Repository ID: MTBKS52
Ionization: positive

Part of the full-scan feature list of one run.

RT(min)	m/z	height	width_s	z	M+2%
16.66	535.497	2.3e1	4	-	-
16.66	437.340	2.1e1	4	-	-
16.66	559.488	2.0e1	4	-	-
16.66	261.145	1.8e1	4	-	-
16.67	662.656	5.5e1	3	-	-
16.67	638.638	5.4e1	6	-	-
16.67	630.590	4.7e1	6	-	-
16.67	550.523	4.7e1	4	-	-
16.67	700.662	3.1e1	4	-	-
16.67	399.309	2.0e1	7	-	-
16.67	469.922	1.9e1	9	-	-
16.67	507.459	1.7e1	6	-	-
16.67	559.381	1.4e1	5	-	-
16.67	537.909	1.2e1	5	-	-
16.68	676.656	4.9e1	6	-	-
16.68	658.614	4.5e1	5	-	-
16.68	371.313	3.5e1	6	-	-
16.68	229.139	3.1e1	9	-	-
16.68	537.510	2.9e1	15	-	-
16.68	520.262	1.9e1	4	-	-
16.68	401.937	1.6e1	5	-	-
16.68	505.447	1.1e1	4	-	-
16.68	581.570	4.5e1	5	-	-
16.68	704.693	3.9e1	16	-	-
16.68	672.623	3.4e1	5	-	-
16.68	677.668	2.9e1	14	-	-
16.68	547.498	2.1e1	4	-	-
16.68	530.455	1.7e1	4	-	-
16.68	566.873	1.0e1	3	-	-
16.69	660.637	5.4e1	4	-	-
16.69	607.584	5.1e1	7	-	-
16.69	623.616	4.3e1	15	-	-
16.69	526.528	4.2e1	4	-	-
16.69	577.537	3.8e1	4	-	-
16.69	659.615	3.6e1	7	-	-
16.69	471.334	2.3e1	6	-	-
16.69	698.644	2.3e1	4	-	-
16.69	728.673	2.1e1	4	-	-
16.69	518.466	1.9e1	4	-	-
16.70	598.611	3.1e1	5	-	-
16.70	670.623	2.9e1	3	-	-
16.70	756.715	1.6e1	4	-	-
16.70	149.930	1.2e1	4	-	-
16.71	593.579	5.1e1	9	-	-
16.71	609.596	4.9e1	11	-	-
16.71	591.559	4.0e1	8	-	-
16.71	657.588	3.1e1	5	-	-
16.71	639.649	2.5e1	6	-	-
16.71	545.469	1.8e1	10	-	-
16.71	575.402	1.5e1	4	-	-
16.71	719.732	1.1e1	4	-	-
16.72	595.586	4.7e1	5	-	-
16.72	647.612	4.1e1	14	-	-
16.72	560.513	3.3e1	9	-	-
16.72	215.124	3.0e1	28	-	-
16.72	549.508	3.0e1	3	-	-
16.72	170.094	1.3e1	5	-	-
16.72	583.485	1.3e1	3	-	-
16.72	326.872	1.2e1	4	-	-
16.72	437.350	1.2e1	3	-	-
16.73	265.961	5.8e1	18	-	-
16.73	664.660	5.0e1	7	-	-
16.73	540.547	4.3e1	11	-	-
16.73	158.964	4.1e1	18	-	-
16.73	642.581	3.9e1	14	-	-
16.73	546.499	3.2e1	10	-	-
16.73	583.588	3.0e1	5	-	-
16.73	736.708	2.4e1	7	1	-
16.73	559.491	2.4e1	17	-	-
16.73	705.703	2.2e1	4	-	-
16.73	758.716	1.9e1	6	-	-
16.73	505.434	1.1e1	4	-	-
16.73	672.633	4.2e1	14	-	-
16.73	656.602	3.7e1	11	-	-
16.73	512.518	3.4e1	4	-	-
16.73	102.127	2.9e1	32	-	-
16.73	542.556	2.2e1	5	-	-
16.73	507.464	1.9e1	4	-	-
16.73	506.454	1.9e1	3	-	-
16.73	527.523	1.8e1	4	-	-
16.73	516.444	1.7e1	3	-	-
16.73	735.508	1.2e1	5	-	-
16.73	504.433	1.0e1	3	-	-
16.74	587.516	3.1e1	6	-	-
16.74	520.472	2.9e1	5	-	-
16.74	217.104	2.0e1	6	-	-
16.74	531.382	9.8e0	4	-	-
16.75	650.640	5.9e1	5	-	-
16.75	603.553	4.7e1	10	-	-
16.75	577.532	4.4e1	4	-	-
16.75	617.571	3.5e1	4	-	-
16.75	661.630	3.2e1	5	-	-
16.75	555.563	2.5e1	3	-	-
16.75	730.702	2.4e1	11	-	-
16.75	496.477	2.3e1	2	-	-
16.75	371.305	1.1e1	4	-	-
16.75	185.117	1.0e1	8	-	-
16.76	621.592	5.0e1	4	-	-
16.76	670.616	3.3e1	4	-	-
16.76	584.601	3.0e1	8	-	-
